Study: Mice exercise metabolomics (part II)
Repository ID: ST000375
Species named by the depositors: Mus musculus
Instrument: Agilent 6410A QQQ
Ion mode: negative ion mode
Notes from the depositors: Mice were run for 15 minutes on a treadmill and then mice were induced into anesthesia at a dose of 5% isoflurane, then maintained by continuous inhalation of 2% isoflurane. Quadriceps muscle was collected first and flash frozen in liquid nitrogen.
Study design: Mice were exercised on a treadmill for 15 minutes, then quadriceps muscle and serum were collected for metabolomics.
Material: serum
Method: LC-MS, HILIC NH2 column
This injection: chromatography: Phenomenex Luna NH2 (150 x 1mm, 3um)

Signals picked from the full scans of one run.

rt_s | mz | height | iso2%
1253 | 196.910 | 1.2e3 | -
1253 | 398.869 | 7.5e2 | -
1254 | 311.911 | 1.5e3 | -
1254 | 249.038 | 1.4e3 | -
1254 | 276.934 | 1.0e3 | -
1254 | 285.103 | 9.5e2 | -
1254 | 186.976 | 7.2e2 | -
1255 | 193.056 | 9.3e2 | -
1255 | 115.079 | 8.4e2 | -
1256 | 257.932 | 2.0e3 | -
1256 | 272.889 | 1.8e3 | -
1256 | 248.978 | 1.4e3 | -
1256 | 290.914 | 7.2e2 | -
1257 | 59.016 | 7.5e2 | -
1258 | 199.812 | 1.2e3 | -
1258 | 365.893 | 8.3e2 | -
1259 | 174.963 | 1.7e3 | -
1259 | 257.827 | 1.5e3 | -
1259 | 208.074 | 8.2e2 | -
1259 | 370.873 | 8.1e2 | -
1259 | 518.850 | 8.0e2 | -
1261 | 191.023 | 1.3e3 | -
1261 | 274.886 | 1.3e3 | -
1263 | 260.922 | 9.8e2 | -
1263 | 461.273 | 9.3e2 | -
1263 | 325.022 | 8.6e2 | -
1263 | 256.240 | 7.9e2 | -
1264 | 489.281 | 1.2e3 | -
1264 | 477.263 | 9.2e2 | -
1264 | 197.041 | 7.5e2 | -
1264 | 171.140 | 6.8e2 | -
1265 | 173.961 | 2.2e3 | -
1265 | 257.926 | 1.6e3 | -
1265 | 157.125 | 1.6e3 | -
1265 | 290.909 | 1.0e3 | -
1266 | 134.896 | 6.9e2 | -
1268 | 366.889 | 1.5e3 | -
1268 | 176.048 | 1.2e3 | -
1268 | 414.878 | 1.0e3 | -
1271 | 880.024 | 8.5e2 | -
1271 | 211.933 | 7.8e2 | -
1271 | 331.924 | 7.7e2 | -
1272 | 297.825 | 1.9e3 | -
1272 | 272.886 | 1.6e3 | -
1272 | 249.041 | 1.5e3 | -
1272 | 293.890 | 8.2e2 | -
1272 | 461.276 | 7.3e2 | -
1272 | 221.845 | 6.8e2 | -
1273 | 313.911 | 1.3e3 | -
1274 | 198.955 | 9.5e2 | -
1274 | 285.101 | 7.8e2 | -
1274 | 212.933 | 7.5e2 | -
1275 | 314.909 | 2.0e3 | -
1275 | 174.958 | 1.9e3 | -
1275 | 221.843 | 8.1e2 | -
1275 | 370.869 | 8.0e2 | -
1276 | 195.814 | 1.9e3 | -
1276 | 194.911 | 1.4e3 | -
1276 | 199.806 | 1.0e3 | -
1276 | 705.992 | 7.3e2 | -
1276 | 635.362 | 7.2e2 | -
1277 | 311.914 | 1.5e3 | -
1277 | 489.281 | 1.1e3 | -
1277 | 197.040 | 8.8e2 | -
1278 | 414.877 | 1.1e3 | -
1278 | 398.864 | 7.7e2 | -
1278 | 171.138 | 6.9e2 | -
1279 | 276.939 | 1.4e3 | -
1279 | 211.937 | 8.4e2 | -
1279 | 134.901 | 8.2e2 | -
1279 | 329.926 | 7.8e2 | -
1280 | 372.975 | 7.9e2 | -
1281 | 209.937 | 2.2e3 | -
1282 | 197.809 | 2.0e3 | -
1282 | 433.301 | 9.3e2 | -
1282 | 477.264 | 9.0e2 | -
1283 | 335.904 | 2.0e3 | -
1283 | 285.101 | 8.3e2 | -
1284 | 198.959 | 1.2e3 | -
1284 | 199.809 | 1.1e3 | -
1285 | 255.829 | 1.4e3 | -
1285 | 219.852 | 1.1e3 | -
1285 | 461.276 | 9.0e2 | -
1286 | 272.891 | 1.5e3 | -
1286 | 134.896 | 8.0e2 | -
1287 | 194.914 | 1.5e3 | -
1287 | 311.915 | 1.3e3 | -
1287 | 260.925 | 1.0e3 | -
1287 | 193.058 | 7.8e2 | -
1288 | 314.910 | 1.8e3 | -
1288 | 289.915 | 1.1e3 | -
1288 | 313.914 | 1.0e3 | -
1288 | 256.239 | 8.5e2 | -
1288 | 518.855 | 7.4e2 | -
1290 | 208.073 | 7.4e2 | -
1290 | 116.965 | 7.2e2 | -
1291 | 338.899 | 1.5e3 | -
1291 | 156.951 | 1.0e3 | -
1291 | 115.080 | 9.8e2 | -
1291 | 285.107 | 8.9e2 | -
